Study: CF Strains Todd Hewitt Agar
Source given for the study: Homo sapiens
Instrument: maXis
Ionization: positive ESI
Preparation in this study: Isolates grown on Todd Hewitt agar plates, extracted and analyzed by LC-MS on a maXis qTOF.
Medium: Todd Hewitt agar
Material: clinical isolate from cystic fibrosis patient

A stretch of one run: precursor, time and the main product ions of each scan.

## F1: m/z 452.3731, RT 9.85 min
    413.265=100
    301.141=35
    414.271=16
    189.018=16
    210.105=9
    302.146=7
    182.115=6
    203.762=5
    431.291=5
    155.079=5
    150.093=5
    109.102=4
    134.101=4
    136.119=4

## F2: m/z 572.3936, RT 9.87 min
    572.394=100
    460.268=27
    513.373=23
    400.247=18
    248.128=16
    266.141=15
    219.117=14
    249.132=13
    512.377=12
    317.171=12
    569.438=11
    570.428=11
    461.277=11
    202.125=11

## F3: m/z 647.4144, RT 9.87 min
    647.419=100
    281.135=33
    413.265=33
    207.138=26
    587.386=26
    645.442=26
    644.417=22
    235.136=18
    477.279=16
    535.288=15
    588.415=15
    306.206=13
    475.270=13
    282.144=12

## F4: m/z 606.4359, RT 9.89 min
    606.435=100
    276.160=80
    258.147=76
    434.289=44
    322.165=43
    364.172=37
    336.182=36
    235.136=30
    494.308=27
    217.122=27
    448.305=26
    189.095=23
    213.110=20
    337.193=20

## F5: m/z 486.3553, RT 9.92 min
    486.354=100
    374.229=48
    262.107=32
    375.238=11
    146.921=10
    321.130=9
    265.065=9
    156.141=8
    211.050=8
    200.134=8
    265.098=8
    260.846=8
    321.082=8
    123.120=8

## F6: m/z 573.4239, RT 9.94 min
    573.423=100
    461.296=41
    331.237=28
    359.235=26
    247.103=26
    266.137=21
    331.164=14
    462.300=14
    332.241=12
    460.261=12
    248.127=11
    177.090=9
    512.373=9
    179.105=8

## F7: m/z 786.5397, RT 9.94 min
    786.537=100
    186.126=35
    244.166=20
    273.191=18
    117.093=17
    784.505=14
    129.084=13
    193.142=12
    175.153=12
    157.101=12
    195.146=11
    724.482=11
    215.145=10
    283.117=10

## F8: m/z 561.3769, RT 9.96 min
    561.375=100
    559.382=27
    237.111=22
    238.110=14
    558.447=14
    449.247=11
    449.134=10
    536.387=9
    87.045=9
    474.360=9
    137.135=8
    210.115=8
    451.268=8
    500.378=8

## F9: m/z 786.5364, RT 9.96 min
    786.534=100
    117.091=46
    561.370=40
    233.171=34
    291.217=31
    175.133=28
    783.561=23
    647.412=23
    234.178=21
    784.575=21
    118.099=19
    215.140=19
    186.127=19
    249.136=18

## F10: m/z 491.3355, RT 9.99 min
    491.332=100
    379.213=25
    380.216=23
    453.336=21
    488.373=19
    321.250=17
    123.084=17
    378.193=15
    467.777=15
    194.125=14
    207.777=14
    269.782=14
    318.793=14
    87.076=13

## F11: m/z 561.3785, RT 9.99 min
    561.377=100
    559.381=61
    237.114=34
    449.257=22
    515.317=19
    559.458=18
    96.052=14
    285.811=13
    515.369=13
    339.228=13
    282.279=13
    186.087=12
    543.436=12
    536.890=12

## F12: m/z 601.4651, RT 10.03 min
    601.464=100
    599.426=13
    119.099=10
    191.077=9
    129.070=8
    284.810=8
    209.124=8
    89.065=7
    176.067=7
    350.290=7
    336.179=7
    525.399=7
    124.048=7
    195.099=7

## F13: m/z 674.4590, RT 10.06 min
    674.460=100
    672.448=24
    156.138=21
    562.328=13
    239.093=13
    200.164=12
    293.176=12
    237.111=11
    265.152=11
    171.119=10
    617.393=10
    144.947=10
    344.786=10
    364.240=10

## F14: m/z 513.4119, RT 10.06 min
    513.411=100
    327.216=3
    176.098=3
    462.408=3
    244.137=3
    373.164=3
    86.022=3
    231.133=3
    426.815=3
    256.262=3
    462.011=3
    245.998=3
    318.792=3
    330.038=3

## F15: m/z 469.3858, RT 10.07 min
    469.385=100
    140.075=16
    181.079=11
    95.084=10
    243.957=10
    190.892=10
    210.017=9
    223.075=9
    284.813=9
    80.946=9
    243.163=9
    299.163=9
    466.354=9
    182.892=9

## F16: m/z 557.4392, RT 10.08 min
    557.439=100
    555.359=5
    443.248=3
    171.062=3
    554.868=3
    534.952=3
    185.090=3
    211.010=3
    555.467=3
    222.974=3
    434.908=3
    533.472=3
    351.187=3
    515.445=3

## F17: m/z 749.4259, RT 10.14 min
    471.239=100
    745.504=42
    747.504=42
    527.310=35
    415.175=28
    416.183=23
    333.153=19
    664.481=19
    676.345=19
    87.048=18
    334.172=18
    686.483=18
    731.416=17
    149.083=17

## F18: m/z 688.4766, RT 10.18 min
    688.476=100
    686.455=18
    628.448=12
    251.090=12
    551.509=8
    576.351=7
    516.329=6
    577.351=6
    308.149=6
    631.419=5
    207.142=5
    628.485=5
    325.167=5
    234.149=5

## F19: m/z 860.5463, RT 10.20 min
    860.548=100
    858.532=25
    800.516=18
    415.171=11
    360.178=9
    856.576=9
    377.184=9
    471.234=8
    527.301=7
    801.527=5
    798.509=5
    314.174=5
    108.091=5
    332.186=5

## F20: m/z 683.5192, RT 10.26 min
    308.149=100
    306.132=27
    262.143=24
    244.135=24
    628.454=22
    290.141=20
    309.157=16
    681.471=15
    288.124=15
    574.340=15
    680.469=14
    404.211=13
    327.177=13
    626.432=11

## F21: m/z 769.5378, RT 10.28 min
    769.531=100
    408.241=25
    334.164=21
    352.175=19
    389.204=14
    712.475=14
    306.172=13
    477.324=13
    767.478=12
    298.143=12
    552.376=12
    430.284=11
    606.407=11
    216.169=11

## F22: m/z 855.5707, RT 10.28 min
    855.569=100
    415.219=24
    689.479=20
    852.525=20
    688.471=19
    489.296=17
    853.571=15
    346.930=15
    691.428=14
    140.073=14
    792.573=14
    477.320=13
    478.319=13
    691.530=13

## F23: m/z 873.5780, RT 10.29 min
    873.576=100
    813.564=50
    814.570=26
    870.579=14
    142.170=10
    308.163=10
    507.302=9
    157.103=9
    433.226=9
    815.571=9
    244.165=9
    477.309=9
    591.355=9
    273.192=8

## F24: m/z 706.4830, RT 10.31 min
    706.487=100
    704.443=34
    646.473=25
    592.361=24
    565.531=21
    345.196=21
    645.438=19
    703.442=18
    461.302=18
    647.469=16
    703.289=16
    323.216=15
    409.226=15
    703.544=15

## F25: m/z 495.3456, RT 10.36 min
    495.344=100
    383.219=19
    455.308=18
    98.093=15
    330.827=15
    119.086=14
    224.956=13
    107.967=13
    443.373=12
    312.106=12
    184.895=12
    212.123=12
    161.042=11
    368.392=11

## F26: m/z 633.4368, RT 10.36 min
    633.430=100
    523.330=29
    241.074=17
    521.340=14
    503.301=13
    497.282=12
    521.304=12
    522.304=10
    172.112=10
    631.463=10
    184.894=9
    524.323=9
    477.314=9
    177.052=8

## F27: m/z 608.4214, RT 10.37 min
    605.399=100
    608.424=97
    225.076=61
    606.407=55
    495.297=47
    547.396=24
    227.096=24
    221.042=23
    493.281=23
    239.052=23
    310.310=19
    494.278=19
    226.080=17
    183.105=16

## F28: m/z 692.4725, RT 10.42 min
    692.474=100
    689.475=76
    610.467=39
    551.508=37
    632.456=36
    690.484=33
    552.512=29
    688.479=21
    211.059=16
    284.146=15
    549.483=15
    190.901=14
    182.081=13
    633.465=12

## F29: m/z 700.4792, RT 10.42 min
    700.481=100
    697.508=32
    698.507=22
    640.460=22
    585.401=16
    121.071=16
    698.445=15
    674.490=15
    221.082=15
    528.334=15
    498.864=14
    265.069=13
    675.951=13
    698.959=13

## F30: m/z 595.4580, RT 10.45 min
    595.455=100
    264.122=40
    406.180=25
    265.129=24
    175.037=22
    327.359=18
    519.315=18
    234.114=17
    162.046=16
    189.084=15
    254.242=15
    350.127=15
    237.126=15
    313.196=15

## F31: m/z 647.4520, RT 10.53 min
    647.450=100
    645.501=33
    177.083=30
    645.424=24
    422.205=22
    413.763=18
    184.893=17
    279.092=15
    199.138=15
    109.044=15
    206.889=15
    535.333=14
    213.097=14
    366.186=14

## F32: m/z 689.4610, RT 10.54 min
    689.462=100
    686.456=16
    576.327=13
    251.123=12
    551.501=11
    577.340=11
    687.471=10
    686.448=10
    190.902=9
    490.352=9
    598.703=8
    552.504=8
    626.432=8
    218.133=8

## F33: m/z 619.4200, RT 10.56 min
    619.417=100
    616.448=32
    507.298=31
    508.290=17
    617.422=17
    176.064=16
    427.321=15
    560.425=13
    211.033=13
    465.258=13
    165.083=12
    252.966=12
    423.091=12
    278.093=12

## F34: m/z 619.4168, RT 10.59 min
    619.416=100
    507.292=35
    559.520=30
    617.468=30
    616.451=26
    616.585=26
    617.412=24
    508.292=23
    465.243=23
    157.091=22
    92.975=21
    144.108=20
    241.115=20
    306.201=19

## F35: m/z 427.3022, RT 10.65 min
    427.302=100
    425.365=17
    255.234=13
    425.281=12
    385.167=10
    222.985=10
    252.877=10
    317.203=9
    371.167=9
    90.975=9
    151.116=8
    376.281=8
    383.328=8
    187.053=8

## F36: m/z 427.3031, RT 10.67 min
    427.303=100
    425.288=28
    425.388=17
    425.361=14
    134.022=13
    357.145=12
    288.144=12
    348.803=12
    385.180=11
    135.007=11
    226.947=11
    385.355=10
    158.961=10
    244.846=10

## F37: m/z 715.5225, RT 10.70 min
    715.527=100
    577.525=48
    648.530=31
    164.008=27
    168.034=25
    203.079=25
    253.008=24
    175.043=23
    266.112=23
    554.331=23
    402.272=21
    713.514=21
    115.077=21
    146.941=20

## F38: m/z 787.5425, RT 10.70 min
    787.544=100
    728.525=20
    727.527=19
    593.409=12
    786.017=11
    107.050=10
    729.526=8
    162.048=7
    314.200=7
    615.406=7
    594.428=7
    686.042=7
    730.537=7
    137.094=6

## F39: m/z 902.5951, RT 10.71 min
    902.592=100
    900.576=33
    814.537=19
    310.233=18
    899.600=17
    349.137=16
    378.982=15
    431.205=15
    199.084=14
    431.279=14
    309.194=13
    381.024=13
    509.356=13
    302.826=13

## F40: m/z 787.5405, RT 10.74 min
    787.542=100
    727.519=62
    705.549=38
    786.006=33
    216.924=27
    728.537=25
    706.545=24
    785.585=22
    124.087=22
    226.956=22
    338.315=21
    389.125=21
    785.536=21
    270.170=19

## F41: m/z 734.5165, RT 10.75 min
    734.517=100
    348.179=27
    732.564=24
    562.370=22
    731.521=16
    404.241=16
    509.363=15
    492.329=13
    731.409=12
    461.299=12
    344.154=11
    555.282=11
    623.426=10
    158.961=10

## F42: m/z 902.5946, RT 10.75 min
    902.588=100
    900.581=13
    899.583=13
    408.188=10
    450.207=10
    842.591=10
    132.104=10
    408.822=9
    815.058=9
    690.883=9
    564.214=8
    737.497=8
    263.119=7
    370.151=7

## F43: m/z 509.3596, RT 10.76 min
    509.359=100
    397.236=26
    285.112=23
    398.239=13
    469.327=7
    471.344=7
    230.094=6
    281.200=6
    177.033=6
    319.239=6
    158.967=6
    468.300=6
    506.304=5
    91.916=5

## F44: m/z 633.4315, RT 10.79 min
    633.433=100
    521.308=29
    226.951=10
    522.311=8
    631.409=7
    523.312=6
    521.370=6
    175.042=5
    409.176=5
    133.085=5
    408.204=5
    429.175=5
    139.011=5
    467.259=4

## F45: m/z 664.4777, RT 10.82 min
    662.493=100
    664.479=59
    550.373=23
    553.360=13
    438.249=10
    492.332=10
    552.363=9
    661.475=9
    306.133=8
    184.104=8
    509.373=8
    216.931=7
    321.142=7
    508.362=7

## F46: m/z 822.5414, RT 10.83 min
    822.537=100
    820.546=69
    819.514=35
    283.116=28
    818.556=23
    761.528=21
    395.239=18
    263.091=14
    265.107=14
    281.105=13
    367.220=12
    607.385=12
    295.183=11
    333.953=11

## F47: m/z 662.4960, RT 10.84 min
    662.496=100
    660.488=27
    552.359=23
    550.369=22
    380.204=14
    379.959=14
    278.136=13
    334.222=13
    216.137=13
    220.966=13
    117.090=13
    176.069=13
    218.109=13
    338.158=13

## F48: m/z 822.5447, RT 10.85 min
    822.544=100
    820.541=46
    819.522=37
    265.106=26
    283.119=23
    761.522=23
    617.388=14
    819.665=12
    237.132=12
    543.891=12
    339.118=12
    760.500=12
    560.403=11
    819.625=11

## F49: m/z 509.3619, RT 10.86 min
    509.361=100
    397.233=54
    285.111=25
    398.240=11
    397.283=10
    286.117=8
    176.069=8
    507.333=7
    104.007=7
    345.766=7
    395.708=7
    240.727=7
    243.124=7
    189.016=7

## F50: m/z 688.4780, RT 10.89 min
    688.475=100
    685.435=19
    578.356=15
    686.449=15
    577.367=14
    175.042=13
    685.555=12
    551.502=12
    438.201=12
    306.992=11
    317.194=11
    549.561=10
    90.976=10
    294.172=10

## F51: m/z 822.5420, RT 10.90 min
    820.537=100
    819.532=87
    822.545=84
    283.119=55
    761.510=42
    818.568=37
    281.102=29
    392.176=28
    265.110=24
    325.128=24
    387.865=20
    487.908=20
    760.527=20
    311.944=20

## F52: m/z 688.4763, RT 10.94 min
    553.389=100
    688.476=93
    313.178=68
    685.434=42
    576.350=34
    686.523=24
    686.445=21
    156.139=20
    296.181=20
    200.120=19
    131.036=18
    313.228=18
    495.498=18
    371.109=18

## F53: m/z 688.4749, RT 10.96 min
    688.473=100
    553.389=42
    313.184=30
    184.901=25
    464.218=25
    576.356=23
    117.107=18
    554.390=18
    685.415=18
    686.445=18
    314.068=16
    577.363=16
    286.920=16
    355.067=16

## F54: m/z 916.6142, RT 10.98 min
    916.615=100
    914.596=29
    855.609=22
    215.136=17
    913.620=17
    105.056=15
    832.330=15
    87.045=15
    293.173=13
    780.514=12
    242.286=11
    369.238=11
    181.031=11
    343.123=10

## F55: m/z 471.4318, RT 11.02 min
    471.430=100
    176.105=34
    297.269=12
    289.189=11
    269.135=11
    189.057=11
    156.177=10
    260.221=10
    468.325=9
    387.252=9
    403.439=9
    317.932=9
    417.502=9
    243.008=9

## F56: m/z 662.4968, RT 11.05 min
    662.500=100
    550.371=13
    510.559=10
    421.329=7
    435.273=7
    241.221=7
    295.298=7
    346.220=7
    352.283=7
    136.067=6
    249.188=6
    297.194=6
    337.166=6
    380.253=6

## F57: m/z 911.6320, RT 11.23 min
    911.634=100
    909.573=36
    415.221=32
    433.227=22
    572.386=14
    341.259=13
    219.119=13
    852.613=12
    238.914=11
    387.243=11
    580.260=11
    336.841=11
    537.027=11
    218.925=11

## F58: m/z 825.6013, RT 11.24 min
    825.598=100
    389.205=32
    486.357=27
    334.168=24
    333.149=21
    270.152=19
    390.216=19
    317.227=18
    822.518=16
    477.325=15
    226.956=15
    352.204=14
    208.161=14
    284.126=13

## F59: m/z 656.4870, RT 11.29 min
    656.485=100
    544.359=49
    545.372=23
    546.364=21
    432.230=18
    147.012=17
    310.194=17
    250.172=16
    297.205=15
    319.044=15
    454.165=15
    447.303=15
    63.088=14
    300.210=14

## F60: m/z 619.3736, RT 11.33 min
    619.370=100
    573.367=21
    561.425=21
    510.346=19
    100.076=18
    315.194=16
    346.018=16
    483.302=16
    90.981=16
    617.400=16
    107.965=16
    345.135=16
    93.070=15
    365.955=15

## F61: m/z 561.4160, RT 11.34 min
    559.520=100
    561.414=56
    337.165=38
    451.303=24
    449.293=17
    515.320=14
    230.990=11
    559.387=11
    282.290=10
    302.825=10
    493.000=10
    165.097=10
    389.337=10
    497.797=10

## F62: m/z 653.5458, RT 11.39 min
    264.125=100
    544.362=87
    262.108=61
    265.128=41
    280.117=32
    225.079=29
    190.123=28
    432.240=23
    220.100=23
    545.364=22
    282.134=17
    207.064=14
    263.108=13
    302.102=12

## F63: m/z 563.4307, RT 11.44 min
    563.431=100
    561.325=36
    226.953=29
    449.294=27
    282.279=21
    176.067=20
    451.303=17
    158.964=15
    309.327=14
    515.320=13
    339.196=13
    281.302=12
    371.158=12
    148.921=11

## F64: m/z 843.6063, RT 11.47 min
    843.608=100
    761.601=18
    784.596=16
    216.919=13
    258.160=10
    240.170=9
    783.599=9
    158.965=9
    165.100=9
    145.084=9
    338.019=9
    679.455=9
    417.274=9
    658.508=9

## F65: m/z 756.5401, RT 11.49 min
    756.537=100
    264.123=19
    352.899=12
    584.412=12
    696.516=12
    302.137=12
    176.064=9
    223.096=9
    320.150=9
    394.233=9
    233.178=8
    389.252=8
    181.953=8
    359.140=8

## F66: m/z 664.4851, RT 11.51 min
    664.484=100
    661.471=96
    662.470=81
    225.077=52
    489.315=25
    551.359=24
    603.457=22
    226.952=21
    549.344=19
    226.079=15
    491.333=15
    297.212=15
    251.199=14
    227.089=14

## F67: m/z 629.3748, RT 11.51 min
    629.376=100
    158.967=9
    626.430=8
    190.972=7
    598.916=7
    255.127=7
    298.030=7
    195.024=6
    150.934=6
    162.996=6
    426.787=6
    162.050=6
    105.068=6
    399.250=6

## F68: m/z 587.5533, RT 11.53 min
    587.551=100
    226.951=26
    176.071=15
    530.852=12
    269.033=11
    216.930=11
    265.193=11
    421.280=11
    175.156=10
    181.955=10
    478.359=10
    272.061=9
    373.363=9
    266.863=9

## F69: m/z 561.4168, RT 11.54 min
    559.524=100
    561.419=64
    449.290=58
    559.387=55
    337.163=53
    515.316=30
    310.315=20
    450.314=18
    241.046=17
    536.390=16
    71.048=16
    559.611=16
    219.922=15
    224.251=15

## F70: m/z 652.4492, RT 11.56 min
    551.326=100
    264.124=82
    262.107=74
    265.129=67
    495.263=64
    280.118=58
    192.140=57
    504.438=54
    312.042=49
    320.865=46
    607.393=45
    357.151=41
    648.428=41
    348.302=40

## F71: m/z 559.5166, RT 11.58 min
    559.515=100
    449.288=36
    216.923=33
    557.512=20
    158.963=17
    226.955=17
    557.486=15
    162.052=14
    515.328=14
    457.119=14
    218.919=13
    513.686=13
    355.143=13
    243.936=12

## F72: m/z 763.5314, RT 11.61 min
    763.533=100
    761.516=51
    200.123=27
    216.923=20
    345.187=19
    699.300=19
    169.107=18
    229.140=18
    115.081=18
    135.007=17
    176.064=17
    208.144=17
    184.075=16
    324.132=16

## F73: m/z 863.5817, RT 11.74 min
    863.584=100
    149.058=23
    861.562=23
    860.609=20
    576.420=16
    273.208=15
    641.423=15
    802.582=15
    750.337=14
    798.875=14
    668.822=12
    224.958=11
    226.948=11
    852.837=11

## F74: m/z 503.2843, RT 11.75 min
    503.285=100
    458.273=15
    156.073=15
    184.072=14
    399.240=14
    241.103=13
    501.334=12
    457.278=12
    389.252=11
    399.216=11
    147.898=11
    412.292=10
    411.279=9
    399.231=7

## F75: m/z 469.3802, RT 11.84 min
    287.206=100
    182.087=94
    467.804=94
    410.233=93
    425.303=76
    407.416=74
    176.067=73
    261.251=70
    363.658=70
    469.381=70
    298.350=69
    405.360=67
    467.215=61
    263.118=60

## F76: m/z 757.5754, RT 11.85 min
    757.572=100
    645.455=26
    209.158=22
    515.376=19
    149.050=11
    475.284=11
    159.141=11
    307.237=11
    243.232=11
    755.972=11
    303.016=11
    741.584=11
    184.070=10
    283.095=10

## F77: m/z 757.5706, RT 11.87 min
    757.570=100
    645.438=11
    184.072=9
    411.054=8
    117.094=8
    297.070=8
    265.104=7
    355.065=7
    608.440=7
    204.125=7
    227.965=7
    754.500=7
    311.197=7
    433.268=7

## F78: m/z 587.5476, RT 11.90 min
    587.547=100
    475.321=31
    530.375=23
    474.308=16
    418.251=15
    343.215=14
    585.536=14
    418.116=14
    181.082=13
    532.369=13
    121.103=12
    136.062=12
    201.170=12
    554.201=12

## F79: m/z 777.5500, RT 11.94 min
    777.547=100
    775.536=76
    735.581=26
    391.267=26
    775.619=24
    249.096=22
    665.411=19
    774.636=18
    437.038=18
    570.463=17
    551.279=16
    181.999=16
    431.252=16
    663.405=15

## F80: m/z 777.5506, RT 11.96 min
    777.548=100
    775.535=67
    267.096=17
    717.539=13
    88.049=10
    774.559=10
    521.400=10
    265.963=9
    404.931=9
    284.096=9
    391.287=9
    195.008=8
    715.514=8
    229.999=8

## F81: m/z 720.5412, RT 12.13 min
    720.540=100
    608.416=34
    436.275=15
    564.430=15
    226.979=14
    548.399=14
    226.953=13
    417.244=12
    324.141=11
    497.291=10
    549.396=10
    566.410=10
    609.417=10
    496.292=10

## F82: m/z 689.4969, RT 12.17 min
    689.494=100
    577.376=29
    686.434=18
    352.898=14
    578.364=12
    687.445=11
    387.302=10
    647.052=10
    297.966=10
    218.922=10
    685.448=9
    89.059=9
    314.925=9
    118.084=9

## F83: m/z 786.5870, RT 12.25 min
    784.572=100
    786.582=92
    122.099=29
    243.940=29
    216.920=27
    729.512=27
    212.758=26
    425.939=26
    523.375=24
    203.127=23
    353.164=23
    367.226=22
    527.640=22
    783.052=22

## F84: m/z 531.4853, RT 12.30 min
    531.487=100
    158.965=25
    162.055=18
    226.950=16
    260.127=13
    216.916=11
    163.077=10
    90.977=10
    529.460=10
    202.057=9
    120.983=9
    229.170=9
    529.407=9
    279.068=9

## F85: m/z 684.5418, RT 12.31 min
    313.130=100
    239.059=79
    425.251=71
    243.939=56
    216.926=54
    226.951=51
    241.073=48
    257.064=45
    295.119=42
    410.864=42
    244.169=34
    479.113=31
    125.024=30
    243.021=30

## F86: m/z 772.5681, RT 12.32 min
    772.570=100
    391.280=68
    392.284=30
    226.950=29
    335.216=15
    401.768=15
    151.070=12
    285.904=11
    385.386=11
    378.269=10
    694.387=10
    519.372=10
    322.126=9
    322.212=9

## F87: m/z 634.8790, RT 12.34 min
    226.952=100
    218.925=29
    158.962=28
    90.975=22
    631.406=21
    412.942=19
    631.510=17
    87.045=17
    106.885=17
    430.908=17
    362.927=16
    117.097=16
    121.112=15
    212.975=15

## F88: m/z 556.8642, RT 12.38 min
    226.952=100
    216.923=42
    554.365=39
    175.035=22
    90.979=21
    553.847=21
    286.046=19
    175.960=19
    218.914=18
    525.856=18
    352.899=17
    284.811=17
    284.913=16
    396.443=16

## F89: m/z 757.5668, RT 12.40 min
    757.566=100
    691.514=30
    226.950=20
    82.945=19
    689.488=17
    727.983=16
    420.897=16
    352.894=15
    645.451=14
    416.280=14
    176.066=13
    563.039=13
    579.373=13
    298.146=12

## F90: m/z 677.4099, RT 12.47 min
    677.407=100
    657.034=14
    176.061=14
    162.055=14
    216.921=14
    135.000=14
    211.087=12
    388.314=12
    584.783=12
    402.975=11
    475.412=11
    544.979=11
    270.987=11
    132.986=11

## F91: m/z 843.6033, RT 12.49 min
    843.607=100
    216.924=13
    614.736=12
    439.879=12
    305.144=11
    342.975=11
    312.038=10
    349.173=10
    503.120=10
    286.047=10
    404.913=10
    272.968=9
    707.045=9
    460.848=9
